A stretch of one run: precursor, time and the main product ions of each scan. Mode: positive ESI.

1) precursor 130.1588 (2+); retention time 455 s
strong (>30%): 57.0706 74.0969 84.0448 130.1590
medium (5-30%): 52.2213 56.7504 57.0534 59.1770 61.4941 64.2348 64.5180 66.4088 69.8811 78.3434 79.5337 83.3701 84.5408 84.5460 88.4410 93.9239 100.6299 115.5161

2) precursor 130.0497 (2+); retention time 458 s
strong (>30%): 57.0707 84.0449
medium (5-30%): 54.0340 56.0500 59.0515 59.4273 60.4473 61.2309 62.1147 62.4330 63.1161 64.6601 69.8810 74.0970 78.3458 78.3748 84.5427 88.4420 88.4482 94.6576 100.6297 108.1274

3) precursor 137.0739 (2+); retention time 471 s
strong (>30%): 55.0298 82.0404 94.0406 110.0351 119.0354
medium (5-30%): 52.9053 60.7074 61.4953 62.9781 67.0297 67.1610 69.8829 71.4411 78.3473 82.1313 88.4425 92.0248 92.1693 100.6286 112.0508
weak (<5%): 69.8871 115.5189

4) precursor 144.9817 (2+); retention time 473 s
strong (>30%): 62.9296 121.9664
medium (5-30%): 58.0660 59.1784 59.8076 60.9686 61.3621 61.4938 62.1133 62.1622 62.6980 62.8416 63.3930 66.1137 66.7070 69.8824 78.3145 78.3464 84.5450 88.4469 90.4927 124.4965

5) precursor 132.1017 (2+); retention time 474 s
strong (>30%): 86.0970
medium (5-30%): 61.1006 61.3628 62.1141 62.2967 62.8404 69.8785 70.2913 78.3438 84.5413 84.5463 121.7398 144.7911
weak (<5%): 58.0658 61.2301 64.5183 100.6746

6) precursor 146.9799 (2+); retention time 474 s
strong (>30%): 61.4943 62.8415 63.5318 64.9279 69.0341 78.3434 88.4434 123.9640 157.2254
medium (5-30%): 51.3391 58.4320 59.1767 59.4278 60.0635 62.1125 63.9878 64.8025 65.5266 69.8798 83.2134 84.5440 100.6295

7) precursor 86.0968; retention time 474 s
strong (>30%): 58.0661 86.0969
medium (5-30%): 69.0704 69.8830 70.9416 79.9456

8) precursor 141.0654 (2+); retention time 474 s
strong (>30%): 95.0608
medium (5-30%): 54.8051 60.3833 60.8359 60.8390 61.6276 61.7602 62.1144 62.4334 66.8579 69.8793 71.2446 78.1879 78.3433 84.5451 88.4445 88.6289 102.1900 108.6973 128.8531 133.9703

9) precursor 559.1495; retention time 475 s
strong (>30%): 159.0271 209.8272 291.0704
medium (5-30%): 64.0937 69.8821 77.9975 89.9057 91.9561 133.9790 187.1328 212.2678 245.0599 353.7721

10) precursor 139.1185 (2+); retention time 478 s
strong (>30%): 92.1107
medium (5-30%): 54.8289 58.6787 58.6820 59.6801 60.4477 61.0989 61.4932 61.4964 62.1160 62.8425 67.7697 69.8804 78.3459 78.7612 84.4287 84.5461 88.4423 100.6307 121.7431 127.3724

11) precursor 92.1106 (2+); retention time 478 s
strong (>30%): 57.3439 58.9265 60.8364 61.4946 62.1146 65.2349 65.5266 69.8814 78.3457 84.5444 92.1106 100.6267

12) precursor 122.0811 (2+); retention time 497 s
strong (>30%): 55.9376 56.0500 56.7514 57.0341 58.0676 60.4461 60.5770 61.0981 61.8940 62.1158 63.3931 64.0916 64.6592 69.8821 78.3163 78.3471 84.5471 89.1595 114.1927 115.5176 133.9772 137.4308

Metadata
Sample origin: Mus musculus
Mass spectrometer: Thermo Q Exactive Orbitrap
Health: oxygen-induced retinopathy
Strain: C57BL/6J
Treatment: vehicle (PBS)
Material: retina
Time: postnatal day 17
Run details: chromatography: HILIC; SeQuant ZIC-pHILIC (150 x 2.1mm, 5um)
Study: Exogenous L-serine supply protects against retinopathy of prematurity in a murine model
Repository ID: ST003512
